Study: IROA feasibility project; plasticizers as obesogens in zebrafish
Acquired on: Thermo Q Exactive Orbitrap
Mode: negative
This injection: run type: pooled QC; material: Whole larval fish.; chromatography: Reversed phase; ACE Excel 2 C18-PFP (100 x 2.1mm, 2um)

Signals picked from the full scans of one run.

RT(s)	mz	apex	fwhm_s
353	89.075	1.0e5	3
361	83.024	1.2e5	11
370	88.983	1.3e5	3
374	83.024	1.9e5	11
374	88.982	1.0e5	3
375	83.024	2.1e5	2
376	75.008	1.1e5	95
376	72.992	4.0e5	77
376	130.014	2.1e5	69
376	100.004	6.5e5	78
376	85.004	5.2e5	118
376	103.003	1.7e5	70
377	238.079	2.4e5	3
377	170.092	1.4e6	3
377	164.072	5.6e5	3
377	300.049	1.0e5	3
381	89.991	3.3e5	4
387	89.991	3.1e5	38
398	84.008	2.8e5	93
401	92.025	1.0e5	12
406	88.003	6.2e5	105
412	114.019	1.0e5	82
413	147.012	1.2e5	2
413	193.017	1.9e5	2
415	113.035	1.2e5	91
420	98.024	1.0e5	26
428	83.024	5.0e5	75
437	111.009	1.8e6	2
437	173.009	1.6e6	2
437	295.049	1.3e6	2
437	363.037	2.4e5	2
441	111.008	1.5e5	2
441	295.049	8.1e6	2
441	363.037	4.1e5	2
441	87.008	1.1e5	3
442	134.866	2.9e5	14
442	132.868	2.9e5	14
443	136.863	1.0e5	15
446	96.969	2.3e5	396
450	164.927	1.0e5	80
450	174.956	1.5e6	81
455	242.943	1.6e5	78
458	152.047	1.6e5	4
458	220.939	1.2e5	4
458	336.060	1.1e5	3
458	264.060	1.0e5	3
458	274.089	8.3e5	3
459	435.193	3.2e5	2
459	141.030	1.7e5	76
459	122.036	1.5e5	56
459	125.036	1.5e5	67
459	109.041	1.3e5	78
459	206.101	1.6e7	2
459	413.209	7.5e5	2
459	205.095	5.3e5	2
459	442.205	1.5e5	2
459	410.191	1.4e5	2
459	421.227	2.9e6	2
459	443.211	1.2e6	2
459	420.224	3.5e5	2
459	124.077	1.9e5	2
459	252.107	1.4e5	2
459	116.050	1.3e5	2
459	242.078	1.3e5	2
459	214.119	3.4e7	2
459	213.117	2.9e6	2
459	203.082	2.0e6	2
459	428.242	6.1e5	2
459	260.125	3.3e5	2
459	250.095	2.4e5	2
459	215.116	2.3e5	2
459	281.103	1.6e5	3
459	212.112	1.4e5	2
459	132.995	1.3e5	3
459	505.181	1.3e5	2
459	674.298	1.0e5	2
459	429.245	3.2e6	2
459	282.107	1.7e6	3
459	451.230	1.2e6	2
459	418.209	3.9e5	2
459	450.224	2.4e5	2
459	513.198	1.5e5	3
459	440.191	1.3e5	2
459	271.069	1.0e5	3
460	165.019	2.3e5	3
460	272.078	2.4e5	3
460	344.077	2.3e5	4
461	350.093	1.0e5	4
462	91.003	2.7e6	879
468	146.961	9.9e4	50
469	106.041	1.8e5	99
488	226.119	2.2e5	2
488	218.101	1.1e5	2
488	165.019	1.4e5	15
494	111.009	1.4e5	2
501	242.943	1.9e5	49
505	102.956	9.9e4	50
506	323.043	3.2e5	2
509	180.973	1.2e5	49
510	174.956	2.2e6	50
510	160.842	2.0e5	1
510	162.839	1.9e5	1
510	164.927	1.2e5	49
510	231.710	1.1e5	1
511	316.035	2.8e5	3
511	232.083	6.7e7	2
511	158.009	1.4e7	2
511	300.069	1.5e6	3
511	115.004	1.0e6	2
511	487.155	1.0e6	2
511	114.019	7.0e5	2
511	71.013	2.1e5	2
511	742.227	1.2e5	2
511	736.211	1.1e5	1
511	509.136	1.2e5	2
511	290.040	1.0e5	4
512	322.051	2.0e5	4
512	160.842	1.8e5	1
512	162.839	1.6e5	1
513	180.973	1.5e5	140
513	164.927	1.1e5	140
513	88.003	1.0e5	15
515	173.082	3.1e5	4
525	171.066	1.7e5	7
531	242.943	1.9e5	140
534	85.004	1.0e5	2
538	85.004	1.0e5	75
541	361.222	1.1e5	5
554	187.097	1.0e6	3
554	209.079	1.2e5	3
567	182.989	2.3e5	3
582	167.130	1.1e5	2
592	201.114	1.8e5	2
597	226.027	1.2e5	5
597	141.049	3.8e6	3
597	305.088	4.0e5	3
597	209.036	2.7e5	4
598	140.043	2.7e5	3
618	196.025	7.3e5	8
627	215.129	1.2e5	2
627	102.956	1.2e5	140
629	449.277	1.1e5	2
633	181.087	1.3e5	4
634	168.030	3.7e5	7
635	242.176	1.6e5	2
636	449.277	1.2e5	2
638	225.150	2.0e5	3
651	190.929	1.1e5	430
652	315.117	1.4e5	4
653	298.126	2.1e6	3
653	483.269	1.5e6	2
653	461.286	8.6e5	2
653	288.098	2.5e5	3
653	157.064	2.0e5	2
653	156.066	5.1e7	2
653	230.139	2.0e7	2
653	736.402	2.3e5	2
653	360.098	2.2e5	3
653	551.255	1.6e5	2
653	736.393	2.0e5	2
653	84.081	1.5e5	2
653	276.145	1.1e5	2
654	366.115	2.1e5	4
658	329.233	8.0e5	2
665	329.233	7.3e5	3
670	239.059	4.0e5	3
671	288.146	2.4e5	2
671	214.072	1.5e5	2
672	213.015	1.3e6	7
673	169.087	4.1e5	3
678	288.146	1.9e5	2
678	214.072	1.6e5	2
700	329.233	6.0e5	4
721	309.170	1.2e5	3
727	361.163	1.5e5	2
727	293.175	1.3e6	2
731	309.170	3.2e5	2
732	207.139	1.1e5	3
734	412.966	3.0e5	3
734	368.976	2.0e5	3
751	309.170	1.1e5	3
751	265.147	3.2e5	3
755	191.108	1.6e5	3
757	239.129	2.5e5	3
761	311.185	2.6e5	2
766	293.175	3.0e6	2
766	361.163	2.8e5	2
767	315.254	1.8e5	3
768	313.079	3.7e5	3
774	214.051	2.8e5	3
778	315.254	9.1e5	3
788	293.175	3.0e5	3
795	277.180	5.0e5	2
799	194.082	3.0e5	3
813	277.145	3.7e5	3
834	165.041	4.0e5	3
839	221.154	3.6e5	3
853	233.155	3.2e5	3
860	239.069	2.4e5	2
867	299.260	2.4e5	3
